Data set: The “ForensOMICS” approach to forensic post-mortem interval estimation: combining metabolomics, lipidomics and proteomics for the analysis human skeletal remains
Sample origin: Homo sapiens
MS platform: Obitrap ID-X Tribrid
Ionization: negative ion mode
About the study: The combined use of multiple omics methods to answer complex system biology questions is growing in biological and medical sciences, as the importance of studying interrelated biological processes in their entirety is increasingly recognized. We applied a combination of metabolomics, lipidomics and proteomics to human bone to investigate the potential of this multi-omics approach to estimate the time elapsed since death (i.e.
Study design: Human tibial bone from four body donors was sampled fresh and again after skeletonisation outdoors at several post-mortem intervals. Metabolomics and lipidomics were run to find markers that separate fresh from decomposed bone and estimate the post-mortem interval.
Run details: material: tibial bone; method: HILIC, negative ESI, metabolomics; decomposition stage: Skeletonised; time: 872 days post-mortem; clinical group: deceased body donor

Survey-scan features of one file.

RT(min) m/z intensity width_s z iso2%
7.14 737.553 4.5e4 12 - -
7.14 967.605 4.5e4 13 - -
7.14 923.633 4.4e4 6 - -
7.15 991.695 1.7e5 5 - -
7.15 812.580 1.7e5 6 1 -
7.15 746.571 1.4e5 5 - -
7.15 1033.749 1.1e5 15 - -
7.15 1067.716 9.1e4 9 - -
7.15 1013.746 8.4e4 4 - -
7.15 878.595 8.3e4 8 - -
7.15 362.939 8.2e4 8 - -
7.15 817.577 7.3e4 16 - -
7.15 886.612 5.9e4 5 - -
7.15 965.649 5.8e4 5 - -
7.15 1073.751 5.4e4 6 - -
7.15 967.664 5.1e4 6 - -
7.15 377.299 5.0e4 13 - -
7.15 1018.681 4.6e4 13 - -
7.15 994.718 4.3e4 8 - -
7.16 881.630 1.7e5 11 1 -
7.16 762.563 1.4e5 5 - -
7.16 801.548 1.0e5 9 - -
7.16 949.588 8.2e4 6 - -
7.16 440.887 7.3e4 26 - -
7.16 835.589 6.8e4 10 - -
7.16 384.933 6.1e4 52 - -
7.16 617.509 5.9e4 4 - -
7.16 781.574 5.5e4 14 - -
7.16 643.524 5.4e4 4 - -
7.16 956.611 5.4e4 5 - -
7.16 1043.751 5.4e4 8 1 -
7.16 534.282 5.3e4 10 - -
7.16 452.921 5.1e4 25 - -
7.16 903.611 4.9e4 20 - -
7.16 536.197 4.9e4 17 - -
7.16 1017.577 4.8e4 6 - -
7.17 985.739 2.2e5 7 - -
7.17 958.707 1.9e5 8 - -
7.17 481.329 1.2e5 36 - -
7.17 908.649 1.2e5 26 - -
7.17 1056.752 1.2e5 7 - -
7.17 1019.740 9.7e4 9 - -
7.17 509.350 8.0e4 24 - -
7.17 722.512 6.6e4 6 - -
7.17 1009.696 6.5e4 7 - -
7.17 588.474 6.1e4 5 - -
7.17 590.490 5.7e4 3 - -
7.17 559.306 5.5e4 21 - -
7.17 1082.771 5.3e4 11 - -
7.17 683.506 5.3e4 9 - -
7.18 875.659 1.1e5 9 - -
7.18 438.287 5.9e4 9 - -
7.19 786.562 2.6e5 6 1 -
7.19 818.621 2.5e5 8 - -
7.19 913.635 1.9e5 6 1 -
7.19 838.599 8.5e4 6 - -
7.19 822.612 8.1e4 6 - -
7.19 802.554 7.8e4 6 - -
7.19 531.371 4.8e4 44 - -
7.19 808.599 4.4e4 5 - -
7.20 891.652 2.1e5 27 - -
7.21 667.513 1.4e5 5 1 -
7.21 816.575 9.6e4 16 - -
7.21 981.625 5.1e4 6 1 -
7.22 767.565 1.3e5 5 - -
7.22 649.371 5.3e4 14 - -
7.23 753.585 6.9e4 7 1 -
7.23 975.752 6.6e4 4 - -
7.23 751.571 5.4e4 7 - -
7.23 491.400 5.2e4 8 - -
7.24 893.668 2.5e5 25 - -
7.24 844.635 1.6e5 8 - -
7.24 932.715 1.2e5 6 - -
7.24 889.675 1.1e5 15 - -
7.24 930.701 7.0e4 9 - -
7.24 854.593 5.5e4 12 - -
7.24 757.560 5.0e4 7 - -
7.24 634.470 4.3e4 3 - -
7.25 636.480 2.0e5 4 1 -
7.25 607.504 1.3e5 5 1 -
7.25 1029.682 1.2e5 13 1 -
7.25 767.528 8.3e4 5 - -
7.25 519.388 7.0e4 42 - -
7.25 522.486 5.7e4 3 - -
7.25 1068.722 5.2e4 9 - -
7.25 662.501 5.2e4 4 - -
7.26 781.545 6.6e4 4 - -
7.26 772.374 5.1e4 12 - -
7.26 370.159 4.2e4 6 - -
7.28 876.621 8.9e4 6 - -
7.28 762.519 7.2e4 5 - -
7.28 1139.898 6.0e4 6 1 -
7.28 750.585 4.5e4 5 - -
7.29 683.544 2.7e5 7 1 12
7.29 958.725 7.4e4 5 - -
7.29 967.676 4.7e4 8 - -
7.30 615.493 1.8e5 5 1 -
7.30 977.683 1.6e5 13 - -
7.30 637.514 7.7e4 3 - -
7.30 1012.705 4.7e4 5 - -
7.31 712.480 1.3e5 5 1 -
7.31 790.588 9.5e4 11 - -
7.31 863.619 8.0e4 8 - -
7.31 666.490 7.5e4 5 - -
7.31 825.643 5.9e4 13 - -
7.31 552.497 5.5e4 5 - -
7.31 452.311 5.4e4 32 - -
7.31 869.626 5.0e4 5 - -
7.31 924.681 4.9e4 13 - -
7.31 865.595 4.8e4 13 - -
7.31 758.572 4.5e4 9 - -
7.31 697.408 4.5e4 13 - -
7.32 763.596 2.5e5 5 1 -
7.32 875.619 1.7e5 6 - -
7.32 741.549 1.1e5 5 1 -
7.32 856.565 6.5e4 6 - -
7.32 876.663 4.5e4 5 - -
7.33 901.636 1.4e5 6 1 -
7.33 787.531 9.7e4 5 - -
7.33 1017.750 5.9e4 9 1 -
7.33 1057.706 5.2e4 14 - -
7.34 892.656 1.3e5 23 - -
7.34 887.660 1.1e5 6 1 -
7.34 726.385 5.4e4 16 - -
7.35 445.258 1.5e5 10 - -
7.35 915.690 1.4e5 13 1 -
7.35 521.492 1.1e5 7 1 -
7.35 1055.698 1.1e5 13 - -
7.35 783.561 8.3e4 5 1 -
7.35 839.621 7.5e4 10 1 -
7.35 811.620 7.5e4 8 - -
7.35 582.508 6.8e4 9 - -
7.35 932.689 5.5e4 5 - -
7.35 482.331 4.7e4 35 - -
7.35 870.630 4.2e4 5 - -
7.36 851.658 2.0e5 11 1 -
7.36 483.326 6.4e4 14 - -
7.36 878.599 5.2e4 5 - -
7.36 727.534 4.7e4 3 - -
7.36 1052.724 4.3e4 2 - -
7.37 934.650 1.6e5 5 - -
7.37 594.508 1.4e5 6 1 -
7.37 1017.680 5.0e4 11 1 -
7.37 877.597 5.0e4 7 - -
7.37 439.282 4.3e4 6 - -
7.38 814.594 2.3e5 5 1 20
7.38 789.546 1.9e5 5 - -
7.38 777.547 1.1e5 5 - -
7.38 1056.701 6.8e4 20 - -
7.38 949.587 5.0e4 6 - -
7.39 855.608 7.9e4 6 - -
7.40 914.532 2.4e5 5 1 16
7.40 768.529 1.6e5 6 1 42
7.40 982.519 6.3e4 5 - -
7.40 698.512 5.4e4 7 - -
7.40 891.692 5.2e4 13 - -
7.40 511.174 4.7e4 27 - -
7.41 1049.782 2.4e5 22 - -
7.41 908.515 1.9e5 5 1 -
7.41 1027.758 1.8e5 20 - -
7.41 1023.768 1.8e5 20 1 -
7.41 976.501 8.1e4 5 1 -
7.41 718.533 7.7e4 3 - -
7.41 830.522 7.0e4 5 - -
7.41 914.683 6.2e4 28 - -
7.41 807.559 5.7e4 6 1 -
7.41 892.536 5.7e4 4 1 -
7.41 836.516 5.3e4 5 - -
7.41 618.351 4.5e4 12 - -
7.41 724.570 4.5e4 5 - -
7.41 869.644 4.4e4 5 - -
7.42 559.345 1.2e5 25 - -
7.42 809.574 2.1e5 5 - -
7.42 753.549 1.7e5 5 1 -
7.42 815.563 1.2e5 11 - -
7.42 755.528 8.5e4 6 1 -
7.43 913.635 2.2e5 6 1 -
7.43 1011.763 1.9e5 24 - -
7.43 1050.786 1.9e5 22 - -
7.43 451.309 1.5e5 116 - -
7.43 942.711 1.0e5 19 - -
7.43 973.538 9.4e4 6 1 -
7.43 857.646 9.4e4 18 - -
7.43 863.533 4.3e4 7 - -
7.44 837.642 2.5e5 6 1 -
7.44 765.568 2.1e5 5 1 -
7.44 911.569 2.0e5 7 1 -
7.44 827.559 9.1e4 6 1 -
7.44 1030.722 5.7e4 6 - -
7.44 931.644 5.1e4 3 - -
7.44 1182.936 4.3e4 6 - -
7.45 905.551 2.2e5 5 1 -
7.45 783.587 1.5e5 7 1 -
7.45 932.717 7.4e4 5 - -
7.45 792.584 6.2e4 3 - -
7.45 771.551 5.2e4 4 - -
7.46 794.545 2.6e5 7 1 36
7.46 794.585 1.7e5 7 - -
7.46 859.663 1.5e5 9 1 -
7.46 862.530 9.4e4 5 - -
7.46 833.553 7.1e4 4 - -
7.46 821.568 7.0e4 12 - -
7.46 767.528 6.8e4 6 - -
7.46 1008.534 5.9e4 8 - -
7.47 863.658 2.2e5 9 1 -
7.47 856.537 1.0e5 5 1 -
7.48 940.547 2.7e5 6 1 18
7.48 1012.768 9.6e4 17 - -
7.48 1002.516 9.2e4 7 - -
7.48 918.552 8.1e4 7 1 -
7.48 847.589 7.7e4 9 1 -
7.48 1136.846 4.8e4 5 1 -
7.49 922.576 6.8e4 5 - -
7.49 744.549 6.1e4 5 - -
7.49 892.692 5.9e4 9 - -
7.49 822.572 5.7e4 13 - -
7.51 958.719 1.1e5 16 - -
7.51 727.534 5.8e4 6 - -
7.51 769.617 5.0e4 4 - -
7.52 519.404 1.8e5 5 1 -
7.52 890.640 1.6e5 7 - -
7.52 473.398 1.3e5 4 - -
7.52 871.663 1.3e5 6 1 -
7.52 530.368 1.0e5 74 - -
7.52 903.691 6.3e4 28 - -
7.52 1022.713 6.3e4 5 - -
7.52 880.612 4.9e4 5 - -
7.52 755.460 4.9e4 10 - -
7.52 477.342 4.7e4 22 - -
7.52 560.347 4.6e4 21 - -
7.53 1004.745 1.3e5 12 - -
7.54 799.607 1.2e5 8 1 -
7.54 810.612 8.5e4 13 - -
7.54 885.673 5.8e4 3 - -
7.54 824.548 5.1e4 10 - -
7.54 1032.743 4.5e4 2 - -
7.54 845.535 4.3e4 3 - -
7.55 777.546 2.3e5 5 - -
7.55 808.563 1.5e5 10 - -
7.55 895.610 6.5e4 7 1 -
7.56 889.637 2.6e5 8 - -
7.56 795.633 2.2e5 10 1 15
7.56 869.597 1.8e5 5 1 -
7.56 1003.741 1.8e5 14 - -
7.56 978.727 1.5e5 17 - -
7.56 445.258 1.0e5 12 - -
7.56 648.369 9.1e4 10 - -
7.56 843.518 6.8e4 4 1 -
7.56 929.706 6.6e4 15 - -
7.56 930.710 6.4e4 8 - -
7.56 463.326 6.4e4 33 - -
7.57 995.767 2.2e5 17 1 -
7.57 481.329 1.1e5 14 - -
7.57 837.502 7.5e4 5 - -
7.57 783.554 7.1e4 10 1 -
7.57 1153.907 7.1e4 5 1 81
7.57 877.600 5.2e4 4 - -
7.58 743.522 7.6e4 6 - -
7.58 600.501 6.9e4 3 - -
7.58 1048.730 4.9e4 3 - -
7.58 887.663 4.8e4 7 - -
7.58 867.651 4.4e4 5 - -
7.59 570.508 6.7e4 5 - -
7.59 509.350 4.5e4 10 - -
7.59 932.646 4.3e4 9 - -
7.60 927.670 1.5e5 24 1 -
7.60 369.239 1.0e5 10 - -
7.60 819.596 9.8e4 6 - -
7.60 933.520 7.5e4 6 - -
7.60 1017.681 7.4e4 13 - -
7.60 939.535 5.9e4 4 - -
7.60 970.747 5.2e4 14 - -
7.60 977.766 4.9e4 4 - -
7.60 482.331 4.5e4 12 - -
7.61 367.242 2.3e5 12 - -
7.61 865.532 2.2e5 5 1 -
7.61 771.551 1.7e5 5 1 37
7.61 1067.849 1.3e5 5 1 -
7.61 757.563 9.6e4 10 - -
7.61 956.704 9.5e4 12 - -
7.61 820.598 9.0e4 5 - -
7.61 907.687 7.8e4 10 1 -
7.61 1035.721 7.4e4 12 - -
7.61 1034.711 6.6e4 8 - -
7.61 850.562 6.6e4 5 - -
7.61 1034.793 6.2e4 8 - -
7.61 841.575 5.7e4 8 - -
7.61 946.644 5.7e4 6 - -
7.61 1179.920 5.5e4 4 1 -
7.61 1018.758 5.3e4 12 - -
7.61 1080.722 4.4e4 6 - -
7.61 649.371 4.4e4 9 - -
7.62 915.653 2.7e5 9 1 -
7.62 871.549 1.7e5 5 - -
7.62 1181.933 1.2e5 6 1 29
7.62 874.609 8.3e4 12 - -
7.62 863.517 7.6e4 5 1 -
7.62 849.559 6.2e4 6 - -
7.62 675.388 6.1e4 13 - -
7.62 695.545 6.0e4 5 - -
7.62 839.658 5.4e4 4 - -
7.62 606.322 4.8e4 10 - -
7.62 687.430 4.7e4 13 - -
7.62 934.705 2.1e5 18 - -
7.62 394.261 1.4e5 10 - -
7.62 793.541 1.0e5 6 - -
7.62 769.537 7.9e4 4 1 -
7.62 869.534 7.8e4 5 - -
7.62 862.606 6.2e4 9 - -
7.62 1018.683 5.8e4 14 - -
7.62 784.592 5.7e4 5 - -
7.62 936.722 5.5e4 7 - -
7.62 796.558 5.4e4 9 - -
7.62 1165.905 5.2e4 8 - -
7.62 1139.889 5.1e4 4 - -
7.62 1065.835 4.5e4 5 1 -
7.63 809.573 2.2e5 7 1 -
7.63 716.522 1.3e5 4 1 -
7.63 865.581 8.7e4 5 1 -
7.63 959.535 7.9e4 9 - -
7.63 1033.789 7.4e4 29 - -
7.63 823.656 6.4e4 20 - -
7.63 766.537 6.2e4 6 - -
7.63 921.626 6.1e4 6 - -
7.63 650.367 4.4e4 9 - -
7.64 797.569 2.0e5 8 1 45
7.64 820.559 1.2e5 6 - -
7.64 1093.865 1.2e5 8 1 -
7.64 892.551 9.9e4 7 - -
7.64 812.596 5.2e4 8 - -
7.65 897.565 1.7e5 8 - -
7.65 960.543 1.1e5 7 - -
7.65 966.561 8.3e4 5 - -
7.65 947.643 6.0e4 9 - -
7.65 758.564 5.9e4 6 - -
7.65 875.574 5.4e4 5 - -
7.65 855.647 5.4e4 12 - -
7.65 755.682 5.0e4 3 - -
7.65 884.651 4.8e4 2 - -
7.66 899.625 1.0e5 9 1 -
7.66 1060.727 5.7e4 10 - -
7.67 891.548 1.7e5 7 - -
7.67 865.674 1.3e5 6 1 -
7.67 824.590 1.2e5 16 - -
7.67 929.668 7.8e4 7 - -
7.67 835.622 7.8e4 6 - -
7.67 368.245 5.8e4 10 - -
7.67 882.634 4.8e4 4 - -
7.67 1166.907 4.6e4 5 - -
7.67 1081.730 4.4e4 7 - -
7.67 1037.710 4.3e4 7 1 -
7.68 566.514 2.2e5 5 1 -
7.68 1042.780 2.1e5 22 1 -
7.68 580.493 2.0e5 5 1 -
7.68 819.557 1.2e5 5 - -
7.68 965.552 6.7e4 10 - -
7.69 837.643 1.2e5 6 1 -
7.69 903.614 4.5e4 9 - -
7.70 1067.793 2.5e5 25 1 -
7.70 792.573 1.8e5 6 - -
7.70 901.637 1.7e5 5 - -
7.70 830.685 1.6e5 7 1 -
7.70 885.666 1.6e5 16 1 -
7.70 595.485 1.3e5 7 1 -
7.70 1005.679 8.8e4 5 - -
7.70 861.677 6.8e4 5 - -
7.70 931.645 6.7e4 27 - -
7.70 619.430 5.8e4 6 - -
7.70 973.656 5.1e4 10 - -
7.70 617.431 5.0e4 5 - -
7.70 790.403 4.5e4 5 - -
7.71 537.505 2.2e5 6 - -
7.71 941.667 2.2e5 8 1 -
7.71 648.486 1.9e5 7 - -
7.71 813.622 1.7e5 9 1 -
7.71 694.491 1.2e5 7 1 -
7.72 869.668 1.9e5 7 1 -
7.72 712.466 1.7e5 6 1 -
7.72 634.471 1.4e5 5 1 -
7.72 700.493 8.7e4 6 - -
7.73 578.555 2.7e5 3 - -
7.73 785.590 1.6e5 8 1 -
7.73 970.696 1.5e5 22 - -
7.73 579.546 1.0e5 3 - -
7.73 587.519 1.0e5 2 - -
7.73 718.483 8.9e4 4 - -
7.73 690.532 7.5e4 7 - -
7.73 734.524 6.6e4 3 - -
7.74 626.534 1.3e5 7 1 -
7.75 772.592 2.6e5 5 - -
7.75 618.427 1.0e5 6 - -
7.75 699.492 8.0e4 7 - -
7.75 649.489 7.9e4 6 - -
7.75 978.766 6.8e4 7 - -
7.75 640.465 5.0e4 3 - -
7.76 612.518 4.4e4 3 - -
7.77 845.598 1.5e5 5 1 -
7.77 586.500 1.2e5 7 - -
7.77 1069.800 8.7e4 16 - -
7.77 780.598 6.3e4 7 - -
